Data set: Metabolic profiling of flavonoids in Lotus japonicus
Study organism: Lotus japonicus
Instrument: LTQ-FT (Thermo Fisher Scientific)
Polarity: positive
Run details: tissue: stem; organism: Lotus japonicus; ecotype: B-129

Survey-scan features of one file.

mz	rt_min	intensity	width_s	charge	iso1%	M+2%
609.2726	38.93	1.2e5	3	-	-	-
589.1915	38.94	1.8e5	11	1	30	-
1123.6379	38.97	5.3e5	3	-	-	-
536.2337	39.00	2.2e5	15	1	25	-
519.2072	39.00	1.5e5	13	1	23	-
853.2758	39.07	1.8e5	9	1	44	15
609.2678	39.08	1.6e5	3	-	-	-
271.1894	39.12	1.8e5	3	-	-	-
670.2916	39.13	1.9e5	12	1	30	7
1123.6429	39.26	4.9e5	4	-	-	-
667.2974	39.30	6.2e5	10	1	36	6
989.4948	39.32	1.4e6	21	1	50	17
494.7482	39.32	1.3e5	21	2	48	-
1123.6451	39.33	4.5e5	4	-	-	-
1011.4773	39.33	1.5e5	11	-	-	-
816.2921	39.33	1.1e5	10	1	44	13
1255.1261	39.40	2.2e5	3	-	-	-
1107.5582	39.42	1.5e5	11	1	54	24
1253.6159	39.44	1.4e6	13	1	69	27
846.2661	39.44	6.7e5	11	1	39	11
626.8093	39.44	1.4e5	13	2	67	-
1091.5633	39.44	1.2e5	12	1	61	22
959.5210	39.46	3.7e5	12	1	52	16
1254.0785	39.46	4.0e5	3	-	-	-
1254.1178	39.49	1.7e5	9	-	-	-
1275.5982	39.49	1.3e5	15	1	62	-
1125.6360	39.51	1.4e5	5	-	-	-
1123.6421	39.56	4.7e5	3	-	-	-
609.2585	39.56	1.8e5	6	-	-	-
1123.6400	39.63	4.6e5	3	-	-	-
746.3075	39.66	3.3e5	10	1	34	-
1123.7262	39.73	2.8e5	3	-	-	-
449.1077	39.75	2.2e5	12	1	23	-
1124.7325	39.78	3.9e5	3	-	-	-
207.1589	39.78	1.2e5	4	-	-	-
848.2968	39.80	1.1e5	11	1	41	12
1125.6203	39.89	1.2e5	3	-	-	-
1253.6151	39.97	1.3e5	10	1	74	-
1123.6348	40.03	4.6e5	3	-	-	-
1123.6366	40.09	4.1e5	4	-	-	-
388.1601	40.13	2.3e5	12	1	19	2
235.1788	40.15	1.8e5	3	-	-	-
435.0921	40.16	2.0e5	12	1	24	-
1123.6362	40.37	3.3e5	3	-	-	-
628.2235	40.44	3.1e5	10	1	30	6
609.2981	40.46	1.7e5	5	-	-	-
366.1758	40.50	1.6e5	11	-	-	-
471.0897	40.54	1.3e5	7	1	10	-
1125.6379	40.54	1.2e5	4	-	-	-
449.1077	40.56	4.4e5	12	1	21	-
609.2666	40.57	1.6e5	3	-	-	-
1125.6125	40.60	1.5e5	3	-	-	-
235.1807	40.76	2.1e5	3	-	-	-
1339.6162	40.78	1.4e5	11	1	73	30
665.2816	40.80	2.3e5	11	1	36	7
484.2388	40.81	2.8e5	11	1	22	2
479.1183	40.84	1.3e5	12	-	-	-
1123.6442	40.93	5.5e5	4	-	-	-
1267.6311	40.95	2.2e5	13	1	67	26
609.2674	40.96	1.7e5	3	-	-	-
1123.6366	41.01	6.4e5	4	-	-	-
876.2764	41.03	1.3e5	11	1	44	-
449.1077	41.13	2.3e5	11	1	26	-
409.7172	41.19	1.3e5	11	-	-	-
817.4240	41.20	7.9e5	11	1	45	12
818.4048	41.21	2.2e5	5	-	-	-
1123.6411	41.23	6.8e5	3	-	-	-
409.2156	41.27	4.3e5	10	-	-	-
609.2663	41.31	1.5e5	3	-	-	-
1123.6343	41.37	4.3e5	3	-	-	-
1123.6392	41.46	7.3e5	5	-	-	-
380.0281	41.46	1.1e5	4	-	-	-
609.2668	41.49	2.0e5	3	-	-	-
235.1804	41.54	2.2e5	3	-	-	-
1123.6416	41.56	5.2e5	3	-	-	-
609.2712	41.56	1.4e5	4	-	-	-
609.2729	41.76	1.8e5	3	-	-	-
1123.6417	41.78	4.4e5	4	-	-	-
700.2810	41.83	1.3e5	11	1	40	9
1123.6331	41.87	5.4e5	3	-	-	-
1125.6473	41.93	1.9e5	2	-	-	-
1042.3906	41.97	1.3e5	13	1	50	20
1121.5731	42.27	3.4e5	19	1	58	-
235.1809	42.34	1.9e5	5	-	-	-
570.2391	42.38	3.0e5	11	1	25	-
1123.5720	42.39	6.4e5	3	-	-	-
609.2668	42.49	1.6e5	5	-	-	-
1123.5878	42.51	7.8e5	3	-	-	-
1120.7272	42.51	1.6e5	5	-	-	-
1123.6430	42.57	5.7e5	2	-	-	-
235.1824	42.60	2.2e5	3	-	-	-
609.2590	42.60	2.1e5	5	-	-	-
667.2966	42.60	1.6e5	10	1	28	-
1267.5950	42.64	3.3e5	23	1	68	27
609.2711	42.67	1.4e5	3	-	-	-
1123.6360	42.70	5.3e5	3	-	-	-
609.2997	42.70	1.7e5	4	-	-	-
1253.6159	42.72	4.1e5	11	1	66	26
1076.5269	42.72	1.7e5	11	1	54	20
609.2620	42.78	2.0e5	5	-	-	-
